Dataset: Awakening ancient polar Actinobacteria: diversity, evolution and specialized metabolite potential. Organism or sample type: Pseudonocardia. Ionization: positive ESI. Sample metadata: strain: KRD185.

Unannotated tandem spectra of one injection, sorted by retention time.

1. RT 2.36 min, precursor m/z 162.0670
ABUNDANT: [162.066]
LESS ABUNDANT: [134.081 / 120.056 / 89.870 / 123.934 / 157.841 / 67.881 / 96.902 / 58.035 / 66.010 / 95.042 / 112.137 / 84.935 / 150.873]

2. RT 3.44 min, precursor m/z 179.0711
ABUNDANT: [165.060 / 156.055]
LESS ABUNDANT: [177.007 / 158.996]
LOW ABUNDANCE: [57.070 / 136.076 / 155.019 / 89.870 / 150.092 / 145.097 / 173.031]

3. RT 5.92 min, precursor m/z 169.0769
ABUNDANT: [169.077]
LESS ABUNDANT: [84.960 / 89.871 / 125.924 / 71.050 / 98.978 / 166.165 / 100.995 / 50.928]
LOW ABUNDANCE: [137.817 / 59.994 / 64.945 / 144.845 / 107.064 / 51.989]

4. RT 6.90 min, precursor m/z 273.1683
ABUNDANT: [273.170]
LESS ABUNDANT: [202.207 / 199.106 / 257.153 / 257.056 / 251.995 / 89.870 / 196.157 / 118.088 / 111.128 / 199.144 / 86.999 / 108.020 / 65.052 / 198.833 / 73.025]

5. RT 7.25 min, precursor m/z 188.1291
ABUNDANT: [86.097 / 132.103 / 142.124]
LOW ABUNDANCE: [72.081]

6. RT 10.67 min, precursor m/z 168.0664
ABUNDANT: [84.960 / 143.997 / 125.987 / 168.066]
LESS ABUNDANT: [162.008 / 102.971]

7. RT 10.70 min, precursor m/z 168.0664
ABUNDANT: [84.960 / 143.998 / 125.987 / 168.066]
LESS ABUNDANT: [162.008]
LOW ABUNDANCE: [102.971 / 89.869]

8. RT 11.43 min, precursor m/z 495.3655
ABUNDANT: [238.181 / 256.192 / 338.270 / 356.281]
LESS ABUNDANT: [320.260 / 284.067 / 216.161 / 374.291 / 389.843 / 202.209 / 173.099 / 199.133 / 448.050 / 448.262 / 252.027 / 257.088]
LOW ABUNDANCE: [154.982 / 257.203 / 247.066 / 257.038 / 369.998 / 177.161 / 160.940 / 176.904 / 418.720 / 419.095 / 170.831 / 165.991]

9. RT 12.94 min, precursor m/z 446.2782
ABUNDANT: [136.062]
LESS ABUNDANT: [275.202 / 389.252 / 293.213 / 284.067 / 389.798]
LOW ABUNDANCE: [202.214 / 418.700]

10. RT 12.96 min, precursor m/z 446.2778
ABUNDANT: [136.062]
LESS ABUNDANT: [275.201 / 293.212 / 284.067 / 389.251 / 389.794]
LOW ABUNDANCE: [202.217 / 276.205 / 329.175]

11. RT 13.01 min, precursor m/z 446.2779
ABUNDANT: [136.062]
LESS ABUNDANT: [275.202 / 293.213 / 389.253 / 389.826 / 284.067]
LOW ABUNDANCE: [202.214 / 199.135 / 418.715 / 410.255]

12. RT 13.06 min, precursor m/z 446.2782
ABUNDANT: [136.063]
LESS ABUNDANT: [389.252 / 275.202 / 293.213 / 284.067 / 389.800 / 410.255 / 173.099 / 202.216 / 330.183 / 199.122 / 329.162 / 373.454 / 436.024 / 143.873 / 257.123 / 165.977 / 257.136 / 242.274 / 255.714 / 252.014 / 208.782 / 234.991]
LOW ABUNDANCE: [111.901 / 279.225 / 399.418]

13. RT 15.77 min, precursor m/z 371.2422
ABUNDANT: [329.194]
LESS ABUNDANT: [330.198]
LOW ABUNDANCE: [284.068]

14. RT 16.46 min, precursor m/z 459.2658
ABUNDANT: [232.113]
LESS ABUNDANT: [233.116 / 413.260]
LOW ABUNDANCE: [414.264 / 284.067 / 389.778]

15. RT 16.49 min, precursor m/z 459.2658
ABUNDANT: [232.113]
LESS ABUNDANT: [233.116 / 413.260]
LOW ABUNDANCE: [284.067]

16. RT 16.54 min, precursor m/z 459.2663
ABUNDANT: [232.113]
LESS ABUNDANT: [233.116 / 413.260]
LOW ABUNDANCE: [284.067 / 389.803]

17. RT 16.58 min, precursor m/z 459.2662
ABUNDANT: [232.113]
LESS ABUNDANT: [233.116 / 284.067 / 413.259 / 389.838 / 202.227 / 414.265 / 448.038]
LOW ABUNDANCE: [329.172 / 418.741 / 257.112 / 252.023 / 345.075 / 257.186 / 250.033]

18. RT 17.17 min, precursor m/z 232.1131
ABUNDANT: [232.113]
LESS ABUNDANT: [202.224 / 173.110 / 89.877 / 125.924 / 58.022]
LOW ABUNDANCE: [166.005 / 145.154 / 185.960 / 84.978 / 218.922 / 75.897]

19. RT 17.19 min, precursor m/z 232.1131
ABUNDANT: [232.113]
LESS ABUNDANT: [202.223 / 199.128 / 126.849 / 89.877 / 173.100 / 215.933 / 111.042]
LOW ABUNDANCE: [117.042 / 70.930 / 54.992 / 74.032 / 73.957]

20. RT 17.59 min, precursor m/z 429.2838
ABUNDANT: [387.236]
LESS ABUNDANT: [388.240 / 284.067]
LOW ABUNDANCE: [202.228]

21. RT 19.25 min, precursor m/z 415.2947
ABUNDANT: [251.138]
LESS ABUNDANT: [284.068 / 257.108 / 202.234 / 329.173 / 252.141 / 389.790 / 389.835 / 389.816 / 252.022 / 173.104 / 257.141 / 364.166 / 368.083 / 359.405 / 201.155 / 345.763 / 354.294 / 192.845 / 177.068 / 193.011 / 336.148]
LOW ABUNDANCE: [374.014 / 327.021]

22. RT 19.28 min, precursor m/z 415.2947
ABUNDANT: [251.138]
LESS ABUNDANT: [284.066 / 252.141 / 389.803 / 202.238 / 389.833 / 173.107 / 193.096 / 252.018 / 389.760 / 257.101 / 256.974 / 157.008]
LOW ABUNDANCE: [329.678 / 318.009 / 132.020 / 139.061]

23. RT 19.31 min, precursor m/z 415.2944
ABUNDANT: [251.138]
LESS ABUNDANT: [284.067 / 389.813 / 202.234 / 193.095 / 228.778 / 329.166 / 199.123 / 335.247 / 284.791 / 239.854 / 369.719 / 102.964 / 257.298 / 146.138 / 348.862 / 249.256]
LOW ABUNDANCE: [328.914 / 136.897]

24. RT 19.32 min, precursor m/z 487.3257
ABUNDANT: [445.278]
LESS ABUNDANT: [446.282 / 284.067 / 389.807]
LOW ABUNDANCE: [257.132 / 202.233]

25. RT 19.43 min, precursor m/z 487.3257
ABUNDANT: [445.279]
LESS ABUNDANT: [446.282 / 284.066 / 389.825]
LOW ABUNDANCE: [202.230 / 199.126 / 329.167 / 472.760 / 257.056]

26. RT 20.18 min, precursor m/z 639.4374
ABUNDANT: [394.275 / 412.285]
LESS ABUNDANT: [395.278 / 284.067 / 376.266 / 202.233 / 389.800 / 447.951 / 389.781]
LOW ABUNDANCE: [418.752 / 257.131 / 472.734 / 329.109 / 257.218 / 413.289 / 173.103 / 251.976 / 540.697 / 384.848 / 183.013 / 250.039 / 269.296 / 210.136 / 277.813 / 332.889 / 221.264 / 525.727 / 620.788]

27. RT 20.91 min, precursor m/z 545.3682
ABUNDANT: [503.320 / 504.324]
LESS ABUNDANT: [284.067 / 389.858 / 418.766 / 389.822 / 448.003 / 202.235 / 329.145 / 472.749 / 143.904]
LOW ABUNDANCE: [507.066 / 516.683 / 199.113 / 482.567 / 343.356 / 141.109 / 506.537 / 536.047 / 177.231 / 257.028]

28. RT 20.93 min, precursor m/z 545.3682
ABUNDANT: [503.320 / 504.323]
LESS ABUNDANT: [284.066 / 202.235 / 389.825 / 418.775 / 448.016 / 472.757 / 321.077 / 445.463 / 352.779 / 432.507 / 376.722]
LOW ABUNDANCE: [217.804 / 233.275 / 265.713 / 189.245 / 206.868 / 526.848 / 297.028 / 397.998 / 199.119 / 214.084]

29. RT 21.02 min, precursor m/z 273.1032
ABUNDANT: [185.072 / 213.067]
LESS ABUNDANT: [202.234 / 186.075 / 199.106 / 250.050 / 89.882 / 273.101 / 173.106 / 115.016 / 71.017 / 257.176 / 257.148 / 256.974 / 228.018 / 153.833 / 109.866 / 219.788 / 256.866 / 209.956 / 142.814 / 242.766 / 107.965 / 162.804 / 248.882]
LOW ABUNDANCE: [130.129]

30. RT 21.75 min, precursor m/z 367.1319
ABUNDANT: [247.074]
LESS ABUNDANT: [248.078 / 284.067]
LOW ABUNDANCE: [202.237]

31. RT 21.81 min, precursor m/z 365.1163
ABUNDANT: [247.074]
LESS ABUNDANT: [284.067 / 248.077 / 202.238 / 257.196 / 257.108 / 173.109]
LOW ABUNDANCE: [335.245 / 329.184 / 257.054 / 346.409 / 230.099 / 278.731 / 184.895 / 99.088 / 257.082 / 145.056 / 150.121 / 230.799 / 124.986 / 132.973 / 257.265 / 279.280]

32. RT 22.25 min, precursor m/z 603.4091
ABUNDANT: [561.362 / 562.365]
LESS ABUNDANT: [284.066 / 389.804 / 202.232 / 173.109 / 257.185 / 472.723 / 418.746 / 257.242 / 329.185 / 228.767 / 264.858 / 520.844 / 458.341 / 294.771 / 324.878 / 303.943 / 257.132 / 225.930 / 233.854 / 353.004 / 440.339 / 266.708 / 440.354 / 270.780 / 264.225]
LOW ABUNDANCE: [163.000]

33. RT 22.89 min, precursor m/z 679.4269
ABUNDANT: [621.420 / 622.423]
LESS ABUNDANT: [284.067 / 645.238 / 389.795]
LOW ABUNDANCE: [351.137 / 202.235 / 329.201 / 257.151 / 199.148 / 448.081]

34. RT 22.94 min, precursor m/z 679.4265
ABUNDANT: [621.420 / 622.423]
LESS ABUNDANT: [284.067 / 645.217]
LOW ABUNDANCE: [389.828 / 202.238 / 448.065 / 472.747 / 617.463 / 335.244 / 257.201 / 329.190 / 257.179]

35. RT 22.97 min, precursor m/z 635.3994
ABUNDANT: [577.393 / 578.397]
LESS ABUNDANT: [284.067 / 202.237]
LOW ABUNDANCE: [389.792 / 389.761 / 448.068]

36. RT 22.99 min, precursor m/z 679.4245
ABUNDANT: [621.419 / 622.423]
LESS ABUNDANT: [284.066 / 645.208 / 389.788 / 202.239 / 257.189 / 472.758 / 389.810 / 448.060 / 418.771 / 335.251 / 667.871 / 329.190 / 199.140 / 537.889]
LOW ABUNDANCE: [579.271 / 322.032 / 405.085 / 228.848 / 230.258 / 349.139 / 620.542 / 586.488 / 572.570 / 358.767 / 264.121 / 613.433]

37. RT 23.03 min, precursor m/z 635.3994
ABUNDANT: [577.393 / 578.397]
LESS ABUNDANT: [284.067 / 448.084 / 389.790 / 202.238 / 329.205 / 173.100]
LOW ABUNDANCE: [335.242 / 252.047 / 199.149 / 319.934 / 257.153 / 389.827 / 301.921 / 410.014 / 586.116 / 438.730 / 378.979 / 622.335 / 257.139 / 432.179 / 364.754]

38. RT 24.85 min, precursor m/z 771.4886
ABUNDANT: [685.379 / 686.383]
LESS ABUNDANT: [284.067 / 507.277 / 202.233 / 645.208 / 389.831 / 257.167 / 448.059 / 472.691 / 257.199 / 329.187 / 645.344 / 446.800 / 257.249 / 752.199 / 698.289 / 284.225 / 287.986 / 202.151 / 285.306 / 502.067 / 767.017 / 286.025 / 228.861]

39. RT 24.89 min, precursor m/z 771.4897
ABUNDANT: [685.379 / 686.380]
LESS ABUNDANT: [284.067 / 507.278 / 389.825 / 645.168 / 523.275 / 202.234 / 252.019 / 419.226 / 448.033 / 329.168 / 257.136 / 754.289 / 674.863 / 228.769 / 682.248 / 504.947 / 396.866 / 375.203 / 573.686 / 452.875]
LOW ABUNDANCE: [437.406]

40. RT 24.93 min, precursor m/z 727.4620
ABUNDANT: [641.352 / 642.356]
LESS ABUNDANT: [284.067 / 463.255 / 601.321 / 389.837 / 645.188 / 479.246 / 202.230 / 329.176 / 448.046 / 257.150 / 375.199 / 507.278 / 472.695 / 655.374 / 485.577 / 371.201 / 199.133 / 716.026 / 472.506 / 543.088 / 249.760 / 480.260 / 257.104]
LOW ABUNDANCE: [702.197 / 401.386 / 393.162]

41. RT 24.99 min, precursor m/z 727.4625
ABUNDANT: [641.352 / 642.355]
LESS ABUNDANT: [284.068 / 463.254 / 601.320 / 375.202 / 645.180 / 389.816 / 202.230 / 448.040 / 479.246 / 257.283 / 252.024 / 418.694 / 329.172 / 257.141 / 537.790 / 701.371]
LOW ABUNDANCE: [647.540 / 575.845 / 507.275 / 715.294 / 221.040 / 453.934 / 299.872 / 339.164 / 628.647 / 495.352]

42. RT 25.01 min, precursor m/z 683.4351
ABUNDANT: [597.326 / 598.330]
LESS ABUNDANT: [284.066 / 645.162 / 557.294 / 389.827 / 202.229 / 611.338 / 419.226 / 448.028 / 199.124 / 331.173 / 472.692 / 257.171 / 418.711 / 257.222 / 257.236 / 252.016 / 408.362 / 335.200]
LOW ABUNDANCE: [502.737 / 445.825 / 666.587 / 281.932 / 644.567 / 469.774 / 587.654 / 344.856]

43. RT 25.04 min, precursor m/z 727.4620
ABUNDANT: [641.352 / 642.356 / 463.253]
LESS ABUNDANT: [284.067 / 389.810 / 375.199 / 645.155 / 479.247 / 601.322 / 202.232 / 586.006 / 329.161 / 257.244 / 617.428 / 448.022 / 252.014 / 435.221 / 271.153 / 418.742 / 257.192 / 442.266 / 472.718 / 253.154 / 256.789 / 604.190 / 202.182 / 402.921 / 319.204]

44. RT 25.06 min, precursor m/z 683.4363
ABUNDANT: [597.326 / 598.330]
LESS ABUNDANT: [419.226 / 557.294 / 284.067 / 331.174 / 389.794 / 435.222 / 645.161 / 202.234 / 418.747 / 287.146 / 472.725 / 389.832]
LOW ABUNDANCE: [448.031 / 537.864 / 257.198 / 335.232 / 228.768 / 202.183 / 617.900 / 627.973 / 257.087 / 657.980 / 329.151 / 422.950 / 549.725 / 318.951]

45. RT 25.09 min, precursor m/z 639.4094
ABUNDANT: [553.300 / 554.303]
LESS ABUNDANT: [284.067 / 375.199 / 389.813 / 202.233 / 448.050 / 513.270 / 329.182 / 418.752 / 287.146 / 335.234 / 252.029 / 199.134 / 511.097 / 389.861 / 178.080 / 449.285 / 280.053]
LOW ABUNDANCE: [257.321 / 424.783 / 257.849 / 281.975 / 196.819 / 473.355 / 313.743 / 257.201 / 308.897]

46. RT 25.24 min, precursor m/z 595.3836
ABUNDANT: [509.273 / 510.277 / 469.243]
LESS ABUNDANT: [284.067 / 389.834 / 331.174 / 202.237 / 329.177 / 243.121 / 523.290 / 448.049 / 199.096 / 537.846]
LOW ABUNDANCE: [472.714 / 256.987 / 257.088 / 470.244 / 389.811 / 375.201 / 202.186 / 516.710 / 173.099 / 257.195 / 211.237 / 252.026 / 357.691 / 531.914 / 565.182]

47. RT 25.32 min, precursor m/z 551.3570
ABUNDANT: [465.247 / 425.217]
LESS ABUNDANT: [466.250 / 284.067 / 287.147 / 389.825 / 448.005 / 199.094 / 257.199 / 202.234 / 257.093 / 199.115 / 472.722 / 173.094 / 243.120 / 453.012 / 257.126 / 212.774 / 303.147 / 257.784 / 456.171 / 429.884 / 241.289 / 361.832 / 215.171 / 378.039]

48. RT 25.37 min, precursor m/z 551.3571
ABUNDANT: [465.247 / 425.216 / 466.250]
LESS ABUNDANT: [287.148 / 284.068 / 389.826 / 329.149 / 199.095 / 202.235 / 173.090 / 240.103 / 448.006 / 479.266 / 472.724 / 418.745 / 334.905 / 271.152 / 257.088 / 426.216 / 551.361 / 303.143]
LOW ABUNDANCE: [257.274 / 335.228 / 509.199 / 257.132 / 149.894 / 540.138 / 410.109]

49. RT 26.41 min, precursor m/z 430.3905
ABUNDANT: [311.295]
LESS ABUNDANT: [312.299 / 284.066]
LOW ABUNDANCE: [389.793]

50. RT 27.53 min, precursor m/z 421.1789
ABUNDANT: [277.160 / 133.065]
LESS ABUNDANT: [278.163 / 284.067 / 202.247 / 299.142 / 173.109 / 257.149 / 257.105 / 389.780 / 329.182 / 252.030 / 389.801 / 283.774 / 418.753 / 219.270 / 257.170 / 357.909 / 256.200 / 181.860]
LOW ABUNDANCE: [345.105 / 181.230 / 266.189 / 172.015 / 386.325 / 153.854 / 375.363 / 331.248]

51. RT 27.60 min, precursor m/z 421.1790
ABUNDANT: [277.160 / 133.065]
LESS ABUNDANT: [278.163 / 284.067 / 299.142 / 389.786 / 202.248 / 131.050 / 257.233 / 173.111 / 257.218 / 228.775 / 418.770 / 300.333 / 257.177]
LOW ABUNDANCE: [271.115 / 305.792 / 132.920 / 337.232 / 255.230 / 290.827 / 207.110 / 181.171]
